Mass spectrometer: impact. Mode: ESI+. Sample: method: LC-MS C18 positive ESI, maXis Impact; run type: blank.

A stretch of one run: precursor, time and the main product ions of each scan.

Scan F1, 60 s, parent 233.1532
70.069 3
74.066 5
84.965 4
88.081 7
98.979 3
100.081 3
116.075 100
118.090 91
119.093 4
128.076 4
130.089 6
158.931 6
168.929 6
174.989 8
185.932 4
194.955 6
198.933 31
199.930 4
203.941 5
204.952 4
212.920 5
216.944 30

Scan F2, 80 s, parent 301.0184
107.066 18
108.073 20
169.070 3
170.076 7
185.085 36
186.093 100
187.098 6
194.914 4
204.035 7
212.920 4
219.046 10
221.062 44
222.066 3
223.061 11
230.933 10
248.943 12
260.923 3
261.915 4
263.904 7
266.952 10
269.922 4

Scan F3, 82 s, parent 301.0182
107.066 11
108.073 23
145.054 5
169.069 7
185.085 36
186.093 100
202.114 6
204.036 12
212.924 16
219.043 7
221.062 54
222.066 6
223.060 18
230.935 19
245.898 6
248.943 26
261.911 9
263.910 18
266.956 24
267.904 6
276.919 6
281.924 5

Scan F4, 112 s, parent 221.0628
79.033 3
80.056 3
81.062 4
84.964 5
107.064 28
108.072 82
109.079 3
146.078 3
152.956 3
158.071 3
158.972 4
159.082 5
160.093 4
169.067 8
170.076 4
174.989 3
176.985 3
185.086 84
186.093 100
187.097 6
221.064 19

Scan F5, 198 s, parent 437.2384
228.023 7
246.032 12
323.383 4
332.866 6
342.850 4
350.879 5
360.865 4
368.888 19
369.887 6
370.889 4
378.872 22
380.872 7
386.902 5
396.885 10
437.239 100

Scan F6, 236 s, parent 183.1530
72.086 100
84.965 5
113.970 5
116.977 5
133.984 5
138.968 9
140.965 7
142.990 5
156.979 10
158.976 6
163.970 4
174.988 19
176.985 13

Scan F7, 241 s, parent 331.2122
260.925 5
269.923 5
329.197 14
331.212 100

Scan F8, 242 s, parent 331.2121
251.919 4
269.928 4
290.902 5
329.200 10
331.212 100

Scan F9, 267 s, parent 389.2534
176.028 5
246.030 3
290.904 4
300.896 4
318.908 3
336.915 5
364.909 6
387.239 12
389.254 100

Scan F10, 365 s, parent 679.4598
560.755 2
679.462 100

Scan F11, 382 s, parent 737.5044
737.384 2
737.503 100

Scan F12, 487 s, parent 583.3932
583.395 100

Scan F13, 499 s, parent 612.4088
117.096 6
612.416 100

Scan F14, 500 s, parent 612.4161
117.094 4
612.415 100

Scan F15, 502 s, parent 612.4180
233.182 4
612.413 100

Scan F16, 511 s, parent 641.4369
117.096 8
558.766 3
637.937 4
641.435 100

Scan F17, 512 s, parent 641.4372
117.096 4
637.945 3
641.437 100

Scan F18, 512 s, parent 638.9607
117.098 100
175.135 52
184.892 47
233.176 61
636.932 53
637.435 58

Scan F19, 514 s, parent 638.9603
99.084 80
117.096 90
175.140 100
563.375 63

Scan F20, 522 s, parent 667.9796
117.097 99
175.135 100
331.218 86

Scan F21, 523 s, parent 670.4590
117.094 8
670.456 100

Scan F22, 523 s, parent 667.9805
117.097 100
175.136 36
336.073 32
389.251 38

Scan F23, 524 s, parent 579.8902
87.048 100
400.853 19
559.362 45
559.879 29

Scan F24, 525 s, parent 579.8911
87.048 100
184.890 21

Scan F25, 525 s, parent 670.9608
117.096 13
175.135 5
313.201 6
670.961 100

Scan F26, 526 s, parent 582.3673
87.049 12
559.363 8
582.369 100

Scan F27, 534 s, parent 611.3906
87.049 17
417.251 4
588.393 5
588.891 3
611.390 100

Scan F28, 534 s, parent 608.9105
87.049 100
588.390 18
589.399 11

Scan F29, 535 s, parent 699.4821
117.096 6
175.136 7
184.076 4
331.219 3
389.248 4
696.219 4
696.474 3
696.967 3
699.479 100

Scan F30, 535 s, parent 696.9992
99.085 49
117.095 100
175.137 84
186.128 48
233.173 73
447.278 49
562.378 52

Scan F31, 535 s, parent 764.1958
99.086 11
115.080 11
117.095 35
175.139 20
186.130 10
313.200 12
380.249 20
389.255 12
409.270 15
438.293 26
447.292 11
467.318 16
467.812 17
496.333 19
525.356 11
612.421 11
621.424 21
679.463 15
680.474 11
737.504 26
738.503 11
764.193 100

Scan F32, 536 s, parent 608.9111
87.048 100
99.086 17
184.890 18
559.369 22
588.382 62
588.894 26
589.386 16

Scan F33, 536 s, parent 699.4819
87.051 4
117.095 4
175.136 5
184.077 7
695.961 6
696.215 6
696.469 5
699.477 100

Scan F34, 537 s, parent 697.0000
115.080 54
117.096 100
175.136 72
233.183 54
313.201 39
389.247 36
447.304 34
505.339 40
583.726 35
588.763 35

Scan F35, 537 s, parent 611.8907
87.048 25
588.892 9
611.890 100

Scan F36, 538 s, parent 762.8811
87.048 45
99.082 42
117.094 100
157.127 58
175.137 75
389.254 60
409.271 83
438.296 60
438.795 89
447.293 70
467.312 63
467.816 39
496.330 87
496.835 50
505.339 75
525.343 61
554.373 55
554.871 45
563.379 68
621.420 43
679.464 55
737.510 89

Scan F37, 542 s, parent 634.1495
87.049 12
117.097 21
175.135 11
223.065 12
227.048 8
233.176 9
302.064 12
355.072 12
356.074 15
357.072 9
358.072 16
631.398 13
634.147 100

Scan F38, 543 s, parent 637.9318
87.048 100
158.971 14
175.137 33
203.131 28
341.200 18
354.075 17
409.264 14
467.316 16
496.338 18
505.333 17
533.336 16
563.374 15
617.414 34
617.907 35
635.152 68
636.154 45
637.937 55

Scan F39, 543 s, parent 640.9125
87.049 30
203.132 6
417.248 7
460.818 4
617.411 11
618.411 4
637.429 14
637.685 11
637.935 14
638.185 10
640.911 100

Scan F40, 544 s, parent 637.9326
87.049 100
117.098 14
145.092 16
175.137 9
226.954 7
322.873 8
390.856 8
563.381 7
591.372 9
617.390 12
617.428 14
617.911 11
635.152 31
637.938 15

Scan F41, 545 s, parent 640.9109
87.049 15
203.130 7
417.247 4
460.806 4
475.286 4
528.799 4
617.408 11
637.431 11
637.683 9
637.937 10
638.189 5
640.916 100

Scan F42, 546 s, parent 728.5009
99.085 3
117.095 8
118.101 3
157.107 6
175.138 12
176.139 3
186.130 5
215.152 5
233.180 5
255.158 3
313.198 3
483.990 3
728.501 100

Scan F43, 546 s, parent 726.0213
99.085 100
117.096 84
175.136 97
186.130 45
233.182 62
255.160 50

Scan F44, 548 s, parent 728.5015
87.049 3
99.086 4
115.084 3
117.096 8
175.137 3
177.115 3
186.128 4
233.179 8
331.216 3
371.245 3
372.247 3
389.249 4
545.364 3
666.484 4
728.500 100

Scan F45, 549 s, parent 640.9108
87.049 31
117.097 7
332.100 5
417.256 6
460.807 9
617.411 19
617.912 14
637.441 27
637.682 28
637.938 24
640.914 100

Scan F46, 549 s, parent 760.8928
115.081 47
117.095 100
175.136 71
186.128 72
233.178 75
351.227 40
380.251 37
389.255 58
409.269 68
438.289 70
438.794 42
447.292 65
467.314 81
496.335 74
496.832 38
505.333 43
525.357 51
554.373 45
563.377 59
621.422 58
679.463 77
737.503 42

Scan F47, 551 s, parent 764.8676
99.084 11
117.095 24
175.138 19
186.126 17
233.176 12
380.252 16
389.252 18
409.269 28
438.294 25
447.292 15
467.310 29
467.813 14
496.331 21
496.833 14
505.333 12
525.355 24
554.369 19
563.390 11
612.424 12
679.460 19
737.496 18
764.862 100

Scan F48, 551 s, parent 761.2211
117.095 89
157.127 49
175.137 73
186.129 49
233.179 48
380.250 51
389.255 61
409.269 71
438.295 64
447.293 100
467.314 65
467.813 38
496.334 76
505.340 57
525.350 48
525.854 39
554.374 45
563.377 57
583.396 43
621.423 46
679.461 58
737.503 58

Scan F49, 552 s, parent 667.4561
87.049 100
99.085 11
117.094 21
145.090 19
200.125 11
203.130 20
261.173 10
341.193 14
417.244 15
453.314 11
555.367 9
617.410 10
646.433 25

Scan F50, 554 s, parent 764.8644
99.085 11
117.095 22
175.136 19
186.128 23
380.249 16
389.254 21
409.273 23
438.290 31
438.792 11
447.295 19
467.312 15
467.816 10
496.332 28
496.832 14
505.335 10
525.351 22
554.374 12
554.879 11
563.382 11
679.462 17
737.503 22
764.863 100

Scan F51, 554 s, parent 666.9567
87.048 100
99.087 9
115.078 9
117.095 11
175.136 18
200.125 7
203.131 21
233.183 9
341.193 9
417.243 12
475.284 7
646.428 23
646.938 18
647.427 10
649.403 9
663.700 7
664.437 9

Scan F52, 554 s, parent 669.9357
87.049 25
145.088 3
175.133 4
203.132 5
313.208 3
389.252 3
417.253 3
447.288 3
490.310 3
533.335 3
583.414 3
617.409 4
619.411 2
646.436 8
646.939 5
647.934 2
669.934 100

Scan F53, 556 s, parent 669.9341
87.048 24
108.091 3
117.095 5
175.136 3
341.198 4
409.274 5
467.310 4
482.322 3
525.362 4
533.338 4
599.386 5
646.423 10
646.934 8
647.432 5
649.416 3
669.936 100

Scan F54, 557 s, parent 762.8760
99.085 66
117.095 100
157.126 55
175.136 94
186.128 54
233.179 54
380.248 63
389.251 73
409.270 92
409.773 48
438.290 92
447.295 85
467.312 85
496.331 68
496.835 49
505.338 66
525.350 73
554.368 50
563.373 66
621.418 78
679.459 85
737.501 92

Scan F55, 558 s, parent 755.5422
99.084 23
115.079 22
117.096 88
157.126 46
175.137 100
233.182 48
273.187 19
380.252 21
389.251 43
409.271 32
438.290 45
447.297 49
467.309 30
496.334 37
505.335 35
506.345 21
525.357 18
554.375 19
563.384 31
621.423 34
679.459 26
737.491 25

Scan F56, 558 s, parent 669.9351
87.049 34
99.085 6
117.096 8
175.138 4
186.129 4
366.230 6
409.266 4
418.263 4
525.853 4
547.366 4
591.375 6
621.402 4
646.429 9
646.933 9
669.937 100

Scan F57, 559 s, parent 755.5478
87.050 32
99.085 33
108.090 31
115.078 29
117.096 100
157.126 40
175.136 83
186.128 33
233.176 54
380.242 29
389.249 45
409.271 47
438.291 37
438.796 28
447.289 48
496.332 36
496.832 29
505.337 48
563.380 47
621.417 38
679.461 48
737.505 32

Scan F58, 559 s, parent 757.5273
115.079 15
117.094 41
157.107 16
157.125 15
175.136 33
186.128 15
233.178 20
380.246 14
389.251 14
409.272 21
438.291 25
447.293 33
467.312 18
496.333 16
496.835 14
505.336 23
525.352 17
563.376 23
621.419 19
679.460 22
737.504 24
757.521 100

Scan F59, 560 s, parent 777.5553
87.050 52
99.085 56
115.079 63
117.095 100
175.137 91
186.130 84
233.178 57
409.267 71
409.774 41
431.279 70
433.284 52
447.298 66
460.301 41
467.313 52
467.814 43
489.323 47
491.326 42
525.352 56
563.372 54
607.403 43
679.456 62
737.501 43

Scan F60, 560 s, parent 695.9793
81.038 20
87.047 100
117.094 53
145.092 22
165.106 22
175.138 29
389.252 23
447.286 20
456.286 23
675.947 22

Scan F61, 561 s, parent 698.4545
87.049 19
117.097 4
184.077 3
203.132 4
261.172 3
359.209 2
417.244 3
487.322 2
556.361 2
669.440 2
675.446 4
675.953 5
676.471 3
695.967 8
696.228 12
696.477 10
696.716 5
698.453 100

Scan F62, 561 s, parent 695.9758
81.034 8
87.048 100
99.084 8
117.095 12
133.088 8
145.091 10
157.126 10
175.136 17
203.130 15
233.178 19
255.164 11
389.251 10
438.789 8
467.306 8
475.300 8
533.324 9
582.729 12
583.392 9
612.410 9
675.450 17
675.948 14
695.966 11

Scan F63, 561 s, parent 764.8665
117.095 17
157.109 14
175.138 13
186.129 14
351.228 12
380.250 19
389.255 12
409.270 23
409.771 13
438.289 21
447.294 18
467.312 23
467.813 16
496.331 20
505.335 11
525.352 18
554.372 17
563.379 13
621.418 11
679.461 15
737.503 11
764.864 100
